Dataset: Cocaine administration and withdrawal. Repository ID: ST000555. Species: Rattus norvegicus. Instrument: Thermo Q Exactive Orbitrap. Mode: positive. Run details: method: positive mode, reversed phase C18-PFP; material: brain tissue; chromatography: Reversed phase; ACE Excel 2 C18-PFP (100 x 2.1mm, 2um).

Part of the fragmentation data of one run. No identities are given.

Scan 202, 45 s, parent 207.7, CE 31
189.1 100%
190.1 76%
109.2 41%
133.1 34%
164.2 30%
151.2 29%
179.1 27%
162.1 22%
165.6 16%
134.2 16%
172.1 16%
161.1 15%
180.2 11%
123.2 11%
163.1 11%
147.1 10%
89.2 10%
191.1 9%
131.2 9%
88.2 8%
104.1 8%
149.3 7%
119.1 7%
145.1 7%
132.2 7%
137.1 6%
105.2 6%
171.2 5%
135.1 5%
199.1 5%
177.2 4%
107.1 4%
187.2 4%
176.2 4%
101.2 4%
152.1 4%

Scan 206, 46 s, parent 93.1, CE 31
75.2 100%
57.1 8%

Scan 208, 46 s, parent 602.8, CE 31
486.7 100%
324.9 81%
584.9 34%
504.6 31%
422.8 27%
486.0 26%
440.9 17%
261.1 14%
342.8 11%
503.7 11%
324.2 8%
279.1 3%
301.2 3%
450.5 3%
341.9 3%
288.9 2%
270.9 2%
384.2 2%
302.1 2%
225.0 2%
567.0 1%
565.9 1%

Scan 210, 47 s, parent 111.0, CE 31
93.1 100%
83.2 95%
69.2 51%
101.3 32%
67.1 27%
68.3 21%
82.2 17%
111.1 15%
81.2 7%
94.1 7%
55.1 7%
57.1 7%
95.2 7%
80.2 4%
84.2 4%
65.2 3%
96.0 2%
91.3 2%

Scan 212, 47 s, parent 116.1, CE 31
70.1 100%
116.0 1%
71.2 1%

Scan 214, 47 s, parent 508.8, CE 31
255.0 100%
416.7 31%
254.4 9%
301.4 5%
324.5 4%
346.7 4%
171.1 3%
448.2 2%
270.3 2%
200.7 2%
275.2 2%
306.5 1%
473.4 1%
272.3 1%
410.9 1%

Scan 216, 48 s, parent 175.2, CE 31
112.1 100%
129.1 73%
157.1 25%
158.2 3%
115.2 3%
116.2 2%
70.2 2%
130.1 1%
113.1 1%
139.4 1%

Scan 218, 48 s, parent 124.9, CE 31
107.1 100%
97.1 50%
106.0 27%
68.1 25%
82.2 25%
81.1 24%
96.1 22%
69.1 15%
108.1 11%
83.2 11%
125.1 8%
79.0 6%
67.2 5%
80.3 3%
84.2 3%
58.2 2%
55.0 2%
95.0 2%
113.2 2%
73.0 2%
57.1 2%
109.2 1%
115.0 1%
98.5 1%
92.9 1%
62.2 1%

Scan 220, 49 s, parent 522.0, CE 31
486.6 100%
324.9 55%
504.6 10%
485.7 9%
342.6 6%
503.9 3%

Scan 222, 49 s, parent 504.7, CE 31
325.0 100%
486.7 74%
443.9 32%
406.1 29%
324.4 21%
343.4 21%
390.4 20%
485.8 20%
289.1 18%
208.0 15%
487.5 15%
342.1 13%
283.1 10%
327.1 9%
488.5 8%
406.9 6%
359.3 6%
221.1 5%
302.4 5%
335.4 5%
357.9 5%
469.0 4%
271.0 4%
163.1 4%
449.1 4%
281.3 4%

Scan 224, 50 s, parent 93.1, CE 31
75.2 100%
57.1 9%

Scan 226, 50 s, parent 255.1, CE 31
123.2 100%

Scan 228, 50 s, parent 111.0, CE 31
93.2 100%
83.1 83%
69.1 50%
68.2 22%
111.2 18%
94.1 17%
67.1 15%
82.2 14%
55.2 13%
84.1 8%
70.3 5%
81.2 2%
91.2 1%
92.1 1%

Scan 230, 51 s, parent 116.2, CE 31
70.1 100%
97.0 2%
84.2 2%
116.1 2%
98.2 1%

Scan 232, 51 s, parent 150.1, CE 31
150.1 100%
132.0 73%
131.2 63%
133.1 48%
123.1 23%
103.2 22%
121.1 19%
104.2 16%
105.1 11%
100.4 9%
112.3 8%
107.1 7%
130.5 6%
85.1 5%
118.2 5%
71.2 5%
90.2 4%
99.4 4%
102.2 4%
122.3 3%
119.0 3%
86.2 3%
109.2 3%
127.7 3%
134.1 2%
95.0 1%
95.9 1%

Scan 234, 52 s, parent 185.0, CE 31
93.1 100%
167.1 54%
110.2 22%
139.2 17%
86.2 17%
166.1 10%
157.2 10%
141.1 8%
125.1 7%
142.1 6%
138.2 6%
149.1 6%
156.1 5%
75.2 5%
153.1 4%
168.1 4%
94.1 3%
129.1 2%
143.2 2%
57.2 2%
60.2 2%
84.2 2%
109.1 2%
176.4 2%
111.1 2%
121.1 2%
150.1 1%
87.2 1%
107.2 1%
71.2 1%
97.2 1%
124.4 1%
140.0 1%
85.3 1%

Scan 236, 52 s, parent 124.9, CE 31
107.1 100%
97.2 64%
81.1 26%
68.1 20%
96.2 15%
79.2 14%
106.1 13%
69.1 12%
108.1 11%
125.2 8%
95.1 7%
82.1 7%
83.0 4%
98.0 4%
57.2 4%
109.2 2%
94.2 2%
88.9 2%
102.9 2%
84.0 2%
67.5 2%
55.3 2%
105.3 2%
80.3 2%
54.1 2%
116.1 2%

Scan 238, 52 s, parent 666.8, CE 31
648.5 100%
515.1 40%
533.3 39%
546.0 24%
324.9 24%
504.2 20%
577.5 20%
569.0 19%
505.0 15%
530.3 15%
534.4 10%
503.1 7%
649.4 7%

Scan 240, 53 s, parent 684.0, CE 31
486.6 100%
325.1 85%
666.4 45%
648.6 43%
428.9 31%
324.3 30%
520.6 27%
511.3 18%
263.1 15%
647.6 14%
494.1 12%
316.9 12%
652.6 10%
452.9 9%
485.5 8%
251.1 7%
424.8 7%
504.5 7%
361.1 6%
355.2 3%

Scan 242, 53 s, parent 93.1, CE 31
75.2 100%
57.1 7%

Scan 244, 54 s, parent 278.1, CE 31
260.1 100%

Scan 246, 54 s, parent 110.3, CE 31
93.2 100%
92.5 14%
82.1 12%
67.1 11%
83.1 8%
81.1 7%
68.1 4%
110.2 1%
95.1 1%

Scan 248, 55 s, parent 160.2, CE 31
101.1 100%
60.1 78%
83.1 7%
102.1 4%
143.2 4%
142.0 3%
55.1 2%
141.1 2%
61.2 2%
114.1 1%
117.1 1%
118.1 1%
113.1 1%

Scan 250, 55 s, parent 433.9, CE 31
416.7 100%
254.9 39%
324.9 25%
416.0 21%
353.2 6%
322.3 2%
387.5 2%
260.9 1%
341.9 1%
320.9 1%
341.2 1%
342.9 1%
253.1 1%

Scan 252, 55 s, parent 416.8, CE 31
255.0 100%
398.2 69%
399.1 56%
244.2 53%
324.0 37%
123.0 30%
324.9 28%
394.3 27%
286.0 22%
262.2 21%
355.4 20%
219.0 16%
380.0 15%
253.6 14%
382.3 13%
381.1 13%
353.7 11%
369.7 11%
345.9 11%
372.4 10%
250.1 10%
330.4 10%
367.8 9%
156.3 9%
245.2 9%
318.1 8%
390.3 8%
173.2 8%
329.3 7%
282.4 6%
364.5 6%
238.1 6%
223.2 5%
354.6 5%
340.3 5%
133.2 5%

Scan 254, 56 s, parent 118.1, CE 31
72.1 100%

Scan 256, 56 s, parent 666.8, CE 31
567.9 100%
390.8 49%
503.0 34%
486.3 29%
592.4 21%
487.0 20%
576.0 18%

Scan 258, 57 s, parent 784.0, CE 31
325.0 100%
486.8 83%
648.7 17%
485.8 11%
324.4 8%
288.9 6%
666.6 6%
504.6 6%
271.0 5%
342.6 3%
450.7 1%
384.6 1%
504.0 1%

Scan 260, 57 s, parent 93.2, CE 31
75.1 100%
57.2 13%

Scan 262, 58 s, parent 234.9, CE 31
118.2 100%
217.2 11%
179.1 6%
72.1 4%
216.2 3%
191.2 3%
215.2 3%
193.1 2%
189.1 2%
163.1 1%
175.1 1%
218.1 1%
190.2 1%
162.3 1%

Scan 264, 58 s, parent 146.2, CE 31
128.1 100%
87.1 90%
104.1 70%
129.0 52%
86.2 24%
60.1 14%
127.1 8%
85.5 4%
105.2 3%
88.1 3%
146.2 2%
130.2 2%
99.1 1%

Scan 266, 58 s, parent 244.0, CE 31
112.1 100%

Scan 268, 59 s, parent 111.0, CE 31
84.1 100%
94.2 58%
83.2 44%
82.1 37%
93.0 18%
103.2 16%
69.1 15%
67.9 4%

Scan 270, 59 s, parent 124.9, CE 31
107.1 100%
97.1 56%
106.0 29%
81.3 26%
96.2 19%
69.2 16%
125.1 13%
108.1 13%
68.2 9%
82.1 9%
79.1 9%
83.2 8%
95.2 6%
67.6 6%
80.0 6%
94.4 3%
98.3 3%
55.2 2%
57.2 2%
59.2 2%

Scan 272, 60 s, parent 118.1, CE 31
72.1 100%

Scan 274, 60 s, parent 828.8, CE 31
811.0 100%
325.0 78%
487.0 37%
642.1 27%
687.7 24%
757.0 20%

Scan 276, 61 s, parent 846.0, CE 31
649.0 100%
667.0 59%
739.9 54%
821.8 51%
829.0 44%
527.8 41%
486.6 37%
485.7 26%
324.7 25%
797.9 19%
828.3 18%
811.1 17%
810.1 15%
503.5 8%
797.1 6%

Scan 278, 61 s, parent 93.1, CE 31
75.2 100%
57.1 7%

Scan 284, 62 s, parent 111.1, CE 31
83.0 100%
93.1 75%
69.3 34%
111.1 19%
68.7 11%
84.1 11%
67.1 9%
55.2 9%
94.2 8%
103.2 5%
70.3 3%
95.1 3%
56.3 3%
64.9 2%
57.3 2%

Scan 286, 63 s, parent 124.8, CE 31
107.1 100%
97.1 65%
81.0 18%
68.0 14%
106.0 13%
96.3 12%
125.1 9%
108.2 8%
69.2 7%
82.0 7%
79.2 5%
83.1 5%
57.0 3%
58.1 1%
88.3 1%
78.5 1%
95.0 1%
98.2 1%
